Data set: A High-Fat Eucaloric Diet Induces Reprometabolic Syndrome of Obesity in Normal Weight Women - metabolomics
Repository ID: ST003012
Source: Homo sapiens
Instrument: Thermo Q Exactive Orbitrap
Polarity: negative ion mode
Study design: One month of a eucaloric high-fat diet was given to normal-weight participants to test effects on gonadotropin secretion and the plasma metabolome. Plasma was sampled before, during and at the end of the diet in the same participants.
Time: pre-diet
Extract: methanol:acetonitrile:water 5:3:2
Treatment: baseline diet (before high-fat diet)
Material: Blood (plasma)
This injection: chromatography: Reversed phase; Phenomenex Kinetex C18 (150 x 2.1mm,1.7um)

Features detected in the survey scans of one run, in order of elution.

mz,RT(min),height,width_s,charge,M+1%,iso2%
389.336,2.87,1.5e5,39,-,-,-
657.335,2.87,1.3e5,35,-,-,-
124.058,2.87,1.0e5,15,-,-,-
612.386,2.87,7.6e4,9,-,-,-
253.096,2.87,7.1e4,3,-,-,-
688.581,2.88,1.0e5,26,-,-,-
86.062,2.88,6.3e4,6,-,-,-
367.262,2.88,1.8e5,23,-,-,-
614.358,2.88,1.3e5,18,-,-,-
116.893,2.88,1.1e5,7,-,-,-
151.070,2.88,1.0e5,21,-,-,-
149.035,2.88,7.5e4,2,-,-,-
740.516,2.88,6.9e4,4,-,-,-
817.580,2.88,6.7e4,3,-,-,-
155.001,2.89,2.0e5,31,-,-,-
724.529,2.89,1.0e5,32,-,-,-
340.203,2.89,7.5e4,6,-,-,-
154.061,2.89,1.9e5,37,-,-,-
148.087,2.89,1.2e5,6,-,-,-
213.097,2.89,1.2e5,6,-,-,-
178.081,2.89,1.1e5,7,-,-,-
236.094,2.89,1.1e5,9,-,-,-
294.111,2.89,1.0e5,8,-,-,-
253.104,2.89,1.0e5,3,-,-,-
186.086,2.89,9.0e4,4,-,-,-
139.069,2.89,7.3e4,7,-,-,-
117.931,2.91,9.4e4,15,-,-,-
116.936,2.91,8.6e4,4,-,-,-
127.014,2.91,8.6e4,16,-,-,-
259.095,2.92,1.2e5,17,-,-,-
111.038,2.92,8.0e4,7,-,-,-
611.384,2.92,1.9e5,20,-,-,-
217.120,2.92,9.7e4,4,-,-,-
866.465,2.92,9.4e4,10,-,-,-
136.070,2.92,8.0e4,2,-,-,-
124.998,2.92,5.9e4,2,-,-,-
113.071,2.93,9.7e4,13,-,-,-
750.545,2.95,3.4e5,26,-,-,-
534.409,2.95,2.9e5,27,-,-,-
768.546,2.95,2.8e5,22,-,-,-
